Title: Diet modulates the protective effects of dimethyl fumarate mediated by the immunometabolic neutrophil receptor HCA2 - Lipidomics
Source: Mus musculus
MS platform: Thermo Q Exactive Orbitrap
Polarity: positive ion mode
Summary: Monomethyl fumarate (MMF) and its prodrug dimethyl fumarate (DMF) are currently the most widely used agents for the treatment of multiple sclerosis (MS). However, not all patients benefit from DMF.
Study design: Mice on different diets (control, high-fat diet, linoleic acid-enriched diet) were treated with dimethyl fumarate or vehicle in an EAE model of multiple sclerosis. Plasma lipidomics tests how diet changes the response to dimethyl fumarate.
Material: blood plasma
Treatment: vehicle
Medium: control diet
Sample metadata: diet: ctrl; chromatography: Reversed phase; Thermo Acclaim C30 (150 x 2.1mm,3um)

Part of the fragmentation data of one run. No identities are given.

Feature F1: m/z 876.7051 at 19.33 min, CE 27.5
strong (>30%): 91.951 184.074 876.704
medium (5-30%): 95.085 106.089 131.087 159.979 249.295 293.012 581.803 749.782 750.149

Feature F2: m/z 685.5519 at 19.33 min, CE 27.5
strong (>30%): 91.953 317.209 685.554
medium (5-30%): 53.931 79.883 119.020 318.865 337.873 341.747 354.062 393.074 627.050

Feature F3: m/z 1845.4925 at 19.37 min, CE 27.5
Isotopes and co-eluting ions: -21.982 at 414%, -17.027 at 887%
strong (>30%): 147.117 254.552 337.276 404.836 483.422 525.073 573.490 599.507 647.508 665.313 900.727 917.403 1075.669
medium (5-30%): 133.102 139.688 149.230

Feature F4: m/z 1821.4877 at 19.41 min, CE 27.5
strong (>30%): 337.275 597.490 599.505 647.509
medium (5-30%): 131.086 133.101 135.117 137.133 145.102 147.117 149.132 159.116 161.133 163.148 203.180 261.223 263.238 269.228 317.247 598.495 600.509 623.507

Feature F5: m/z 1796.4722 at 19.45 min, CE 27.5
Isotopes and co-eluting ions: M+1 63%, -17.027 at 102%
strong (>30%): 171.511 175.148 206.052 441.354 573.492 595.473 599.507 602.340 621.563 930.583
medium (5-30%): 162.107

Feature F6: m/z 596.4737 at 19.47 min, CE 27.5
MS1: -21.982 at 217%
strong (>30%): 91.952 95.086
medium (5-30%): 95.037 133.949 142.163 440.971 489.136

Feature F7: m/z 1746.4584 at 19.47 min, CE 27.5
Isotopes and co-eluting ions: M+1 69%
strong (>30%): 121.714 189.196 278.300 452.125 597.487 598.482

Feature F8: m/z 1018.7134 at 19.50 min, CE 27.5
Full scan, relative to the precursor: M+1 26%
strong (>30%): 91.953 950.729
medium (5-30%): 345.734 591.271 614.880 646.490 697.739 732.239 749.586

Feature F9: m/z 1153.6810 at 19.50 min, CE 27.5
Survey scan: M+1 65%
strong (>30%): 90.977 91.953 158.964
medium (5-30%): 226.953 515.092 562.193 617.115 949.720

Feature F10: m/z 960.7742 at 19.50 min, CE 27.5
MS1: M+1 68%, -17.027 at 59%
strong (>30%): 91.953
medium (5-30%): 88.113 94.950 152.920 248.083 248.109 554.265 608.247

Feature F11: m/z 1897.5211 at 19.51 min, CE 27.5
strong (>30%): 139.840 197.171 228.517 239.804 274.439 696.529 953.259 1790.616

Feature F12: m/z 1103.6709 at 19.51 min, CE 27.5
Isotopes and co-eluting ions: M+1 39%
strong (>30%): 90.977 91.950 158.965
medium (5-30%): 331.168 550.032 1000.303

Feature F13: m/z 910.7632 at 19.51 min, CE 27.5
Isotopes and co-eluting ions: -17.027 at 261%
strong (>30%): 63.078 91.948 91.954 117.072 186.958 390.283 862.003

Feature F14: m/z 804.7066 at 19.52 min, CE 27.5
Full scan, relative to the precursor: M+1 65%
strong (>30%): 91.954 109.102 137.966 184.075 575.501
medium (5-30%): 82.982 95.086

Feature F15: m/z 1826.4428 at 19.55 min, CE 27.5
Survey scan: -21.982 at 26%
strong (>30%): 899.712 949.730 950.732
medium (5-30%): 351.231 595.470 619.477 621.486 645.485 647.506 667.474 669.488 873.698 900.715 923.724 925.717 975.746 976.754 1360.897
weak (<5%): 299.531 488.514 625.518 1538.084

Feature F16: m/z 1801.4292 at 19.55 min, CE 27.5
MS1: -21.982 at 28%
strong (>30%): 873.698 899.714 923.717 924.714 949.728 950.734
medium (5-30%): 168.254 186.266 228.937 250.364 279.990 312.421 504.824 595.474 621.489 645.494 874.698 900.716 1348.012 1348.404 1762.046

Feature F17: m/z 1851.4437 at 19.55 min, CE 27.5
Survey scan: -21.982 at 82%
strong (>30%): 645.489 671.504 923.699 924.721 949.722 950.735 973.732 974.736 999.750
medium (5-30%): 148.606 224.242 364.666 371.698 623.503 646.489 759.951 899.712 1335.430

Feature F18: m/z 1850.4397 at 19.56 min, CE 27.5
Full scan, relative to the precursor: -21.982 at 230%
strong (>30%): 645.488 899.710 923.722 949.737 973.729 999.759
medium (5-30%): 157.836 196.611 266.231 623.508 624.835 635.674 671.507 1177.572

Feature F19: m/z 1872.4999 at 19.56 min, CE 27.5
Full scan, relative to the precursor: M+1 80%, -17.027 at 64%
strong (>30%): 146.316 277.277 411.141 1002.102 1135.919 1681.962

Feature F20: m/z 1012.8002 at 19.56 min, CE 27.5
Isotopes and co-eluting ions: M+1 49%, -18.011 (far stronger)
strong (>30%): 91.951
medium (5-30%): 87.501 140.360 150.632 185.474 191.644 256.245 305.654 627.916

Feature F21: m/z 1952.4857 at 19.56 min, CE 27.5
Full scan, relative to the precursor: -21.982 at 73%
strong (>30%): 160.706 182.572 192.345 270.424 274.771 317.510 336.773 351.234 376.094 419.254 744.623 999.748

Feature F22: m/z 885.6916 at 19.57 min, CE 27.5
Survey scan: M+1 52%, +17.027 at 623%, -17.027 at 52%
strong (>30%): 81.070 91.949 91.955 123.118 275.202 885.686
medium (5-30%): 67.054 73.055 83.086 89.043 93.096 95.086 153.965 218.791

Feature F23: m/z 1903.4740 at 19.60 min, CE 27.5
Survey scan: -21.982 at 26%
strong (>30%): 671.504 925.726 975.750 999.752 1000.747
medium (5-30%): 150.974 154.796 180.502 188.613 195.580 276.263 350.615 432.170 649.514 949.731 951.370 984.678

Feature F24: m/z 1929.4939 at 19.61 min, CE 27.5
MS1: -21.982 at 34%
strong (>30%): 138.731 166.518 304.310 319.272 490.471 537.079 958.481

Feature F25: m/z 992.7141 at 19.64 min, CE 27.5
strong (>30%): 91.949 95.086 445.712
medium (5-30%): 140.985 225.867

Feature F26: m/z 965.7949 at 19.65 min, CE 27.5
strong (>30%): 91.949 113.022 147.005 266.273 276.920 314.356 537.941 598.021 779.680

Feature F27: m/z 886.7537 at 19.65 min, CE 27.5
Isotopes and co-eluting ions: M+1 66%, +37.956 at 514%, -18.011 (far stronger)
strong (>30%): 91.948 91.954 109.003 163.943 166.812 174.860 179.864 294.165 327.799 428.126 603.534

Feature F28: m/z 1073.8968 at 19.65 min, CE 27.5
strong (>30%): 184.074
medium (5-30%): 79.003 91.952 146.081 152.091 310.309 507.774 649.687 786.873

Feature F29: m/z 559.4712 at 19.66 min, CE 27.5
strong (>30%): 91.952 121.101 254.738 498.898 537.436
medium (5-30%): 177.182 182.884

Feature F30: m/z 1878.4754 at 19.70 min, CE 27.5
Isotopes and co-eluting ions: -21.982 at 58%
strong (>30%): 925.728 926.732 975.744 976.752
medium (5-30%): 339.289 621.489 645.488 647.504 648.507 669.487 671.507 671.688 672.504 1581.603
weak (<5%): 204.716 254.394 307.569 351.233 365.188 442.814 825.597 902.897

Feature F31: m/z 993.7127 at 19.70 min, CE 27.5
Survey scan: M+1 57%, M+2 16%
strong (>30%): 925.728
medium (5-30%): 91.950 95.086 398.433 621.487 645.484 795.472 925.556
weak (<5%): 102.859 147.973 256.166

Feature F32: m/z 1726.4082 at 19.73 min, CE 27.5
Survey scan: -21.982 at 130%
strong (>30%): 849.699 899.712
medium (5-30%): 264.211 457.732 573.490 574.491 575.501 597.495 599.511 600.514 601.515 643.476 873.703 925.727
weak (<5%): 136.107 213.406

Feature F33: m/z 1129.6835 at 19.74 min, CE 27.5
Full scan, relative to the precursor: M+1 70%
strong (>30%): 90.977 158.964
medium (5-30%): 91.952 130.100 162.903 196.912 226.953 330.681 627.096 1001.927

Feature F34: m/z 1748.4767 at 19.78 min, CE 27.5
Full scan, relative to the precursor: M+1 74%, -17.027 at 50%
strong (>30%): 573.490 574.492 575.505 599.504
medium (5-30%): 121.101 133.102 135.117 161.133 201.165 237.222 263.237 285.221 313.276 337.276 547.474 576.505 597.495 600.514 601.526 621.494 769.164 1243.030

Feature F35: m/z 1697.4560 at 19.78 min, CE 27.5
strong (>30%): 547.476 573.491 599.506
medium (5-30%): 121.101 123.116 135.117 163.149 237.221 245.227 263.238 337.275 482.238 545.462 594.441 601.523 647.276 657.535 973.463 1022.464 1108.389 1141.199 1303.978

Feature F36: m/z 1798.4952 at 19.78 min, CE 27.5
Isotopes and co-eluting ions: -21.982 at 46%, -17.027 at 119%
strong (>30%): 133.101 135.117 339.290 573.491 576.514 599.509 600.509 601.522 623.507
medium (5-30%): 131.085 137.714 147.117 149.131 159.118 203.180 263.237 313.273 337.274 352.788 368.646

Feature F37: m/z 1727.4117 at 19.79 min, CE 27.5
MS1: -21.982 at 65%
strong (>30%): 574.494 849.697 875.713 899.712 900.718
medium (5-30%): 121.102 142.547 166.264 487.824 540.648 572.726 573.492 575.504 599.509 600.513 601.518 621.493 779.087 816.653 850.700 873.692 1531.622

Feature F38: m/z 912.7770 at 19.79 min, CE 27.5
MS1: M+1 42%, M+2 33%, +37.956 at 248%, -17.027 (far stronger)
strong (>30%): 91.953
medium (5-30%): 110.105 163.834 230.171 255.177 321.208 377.680 597.622

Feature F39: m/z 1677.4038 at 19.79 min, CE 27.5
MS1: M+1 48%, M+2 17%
strong (>30%): 823.688 849.699 850.690 875.718
medium (5-30%): 124.551 151.891 163.023 167.583 218.125 440.985 453.689 547.479 569.458 621.485 751.700 876.721 1161.023

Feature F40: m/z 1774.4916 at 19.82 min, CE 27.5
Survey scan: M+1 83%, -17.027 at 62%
strong (>30%): 573.490 575.506 599.506
medium (5-30%): 123.117 131.086 133.102 135.117 145.101 147.117 149.133 159.117 161.133 185.132 201.164 263.237 337.275 574.498 576.510 600.508 601.526 621.486 649.520

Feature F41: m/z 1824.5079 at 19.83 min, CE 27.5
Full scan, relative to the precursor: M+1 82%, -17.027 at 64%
strong (>30%): 203.180 269.228 339.289 599.507 600.513 625.523 901.720 902.729 1448.056
medium (5-30%): 131.085 133.101 135.116 143.085 145.100 149.133 158.069 159.118 161.133 313.277 493.869 649.516 651.531

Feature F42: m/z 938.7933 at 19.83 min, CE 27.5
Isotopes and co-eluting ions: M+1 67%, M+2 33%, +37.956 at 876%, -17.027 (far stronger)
strong (>30%): 91.950
medium (5-30%): 68.050 132.882 203.857 262.255 264.271 333.313 340.121 488.429

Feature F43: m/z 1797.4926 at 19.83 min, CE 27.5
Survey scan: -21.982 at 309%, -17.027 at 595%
strong (>30%): 135.117 137.929 191.481 238.300 267.029 327.304 429.242 599.523 619.815 649.521 744.534 1222.020

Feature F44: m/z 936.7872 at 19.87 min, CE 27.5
strong (>30%): 67.055 68.930 70.039 81.070 90.097 91.055 91.950 109.102 125.955 235.045 791.108 799.599

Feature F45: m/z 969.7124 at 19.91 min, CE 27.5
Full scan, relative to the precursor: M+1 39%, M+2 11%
strong (>30%): 901.728
medium (5-30%): 599.510 621.487
weak (<5%): 67.055 81.070 91.055 91.949 93.882 95.086 121.101 184.073 191.795 233.074 238.043 243.253 583.937 601.520 612.817 619.476 623.500 901.911

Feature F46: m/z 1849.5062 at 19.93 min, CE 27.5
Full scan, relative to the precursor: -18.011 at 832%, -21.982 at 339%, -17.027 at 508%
strong (>30%): 575.506 601.523 901.730 902.727
medium (5-30%): 131.086 260.608 288.494 339.294 393.133 452.257 466.157 488.974 496.359 526.477 599.511 621.486 623.506 647.504 649.529 728.750 1291.421 1390.026

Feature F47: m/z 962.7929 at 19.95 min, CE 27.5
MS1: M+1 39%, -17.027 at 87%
strong (>30%): 91.952
medium (5-30%): 95.085 285.815 322.885 708.029 902.715

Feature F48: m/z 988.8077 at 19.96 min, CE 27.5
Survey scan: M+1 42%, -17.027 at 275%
strong (>30%): 91.949 91.955
medium (5-30%): 85.888 142.970 226.253 410.141 528.663 745.379

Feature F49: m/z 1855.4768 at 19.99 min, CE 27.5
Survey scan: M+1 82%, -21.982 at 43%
strong (>30%): 925.729 926.733 951.744 952.747
medium (5-30%): 351.230 575.504 597.486 601.518 623.503 645.484 647.502 669.488 670.488 671.504
weak (<5%): 339.287 576.506 624.507 625.520 648.509 649.521 672.512 951.545

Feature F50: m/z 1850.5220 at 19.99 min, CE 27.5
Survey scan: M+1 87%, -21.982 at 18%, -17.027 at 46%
strong (>30%): 575.505 601.521 647.505
medium (5-30%): 131.086 133.101 135.117 147.117 149.133 161.133 171.117 263.237 265.254 293.228 311.238 337.275 339.290 576.509 602.525 623.502 625.521 648.511 649.521

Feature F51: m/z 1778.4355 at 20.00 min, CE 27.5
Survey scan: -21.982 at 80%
strong (>30%): 875.713 925.728
medium (5-30%): 575.502 597.488 599.505 600.506 601.516 602.525 645.487 669.487
weak (<5%): 123.117 135.117 351.231 573.495 576.509 577.513 595.471 598.495 619.475 623.505 647.508 899.726

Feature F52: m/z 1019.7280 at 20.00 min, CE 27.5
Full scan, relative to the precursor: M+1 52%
strong (>30%): 951.745
medium (5-30%): 81.070 91.952 210.204 351.231 534.944 623.504 647.504 669.484 671.498
weak (<5%): 71.972 107.877 198.104 220.975 514.396 519.310

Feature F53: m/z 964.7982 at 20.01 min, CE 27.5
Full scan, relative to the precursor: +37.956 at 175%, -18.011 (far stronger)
strong (>30%): 91.949 190.895 191.064 235.214 346.103 483.843

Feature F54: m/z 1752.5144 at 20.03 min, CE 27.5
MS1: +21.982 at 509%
strong (>30%): 121.101 261.223 264.239 574.498 575.506 576.503 597.487 598.501 599.504 600.513 602.525 603.530 899.713 925.728
medium (5-30%): 130.634 135.116 140.310 145.229 219.174 228.944 243.914 359.023

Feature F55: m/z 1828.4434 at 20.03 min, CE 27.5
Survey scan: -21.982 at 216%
strong (>30%): 925.729
medium (5-30%): 351.231 575.506 576.506 597.487 599.506 601.518 602.524 603.529 645.491 647.512 669.487
weak (<5%): 133.101 161.132 263.239 339.289 577.511 598.497 600.508 625.523 626.526 648.508

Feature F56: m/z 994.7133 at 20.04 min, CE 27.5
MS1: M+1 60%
strong (>30%): 926.734
medium (5-30%): 91.948 91.954 199.979 233.039 266.075 272.816 342.676 497.481 597.487 598.489 624.511 670.484

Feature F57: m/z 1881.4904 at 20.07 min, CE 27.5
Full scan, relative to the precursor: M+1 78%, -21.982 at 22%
strong (>30%): 951.743 952.748
medium (5-30%): 351.230 601.518 623.504 647.502 649.520 669.488 671.506 925.728 926.741 977.760 978.757 1664.608 1781.891
weak (<5%): 155.116 171.418 205.505 258.516 265.256

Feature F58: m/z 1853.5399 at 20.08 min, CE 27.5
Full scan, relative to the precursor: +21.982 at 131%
strong (>30%): 131.085 337.274 575.507 577.516 601.524 602.522 625.522 627.530 628.548 648.519 649.518 991.866 1079.560
medium (5-30%): 135.117 145.102 146.553 147.117 161.131 236.216 245.728 348.894 526.287

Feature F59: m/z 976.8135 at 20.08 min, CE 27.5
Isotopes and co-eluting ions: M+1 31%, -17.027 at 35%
strong (>30%): 74.060 74.097 81.070 91.055 91.948 91.955 93.070 95.086 107.086 109.940 121.102 122.105 133.101 184.177 230.949 471.564 860.349 867.098

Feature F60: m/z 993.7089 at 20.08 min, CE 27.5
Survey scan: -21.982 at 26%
strong (>30%): 91.952 925.729
medium (5-30%): 78.883 102.859 160.085 298.279 441.961 575.504 597.491 645.489 669.486
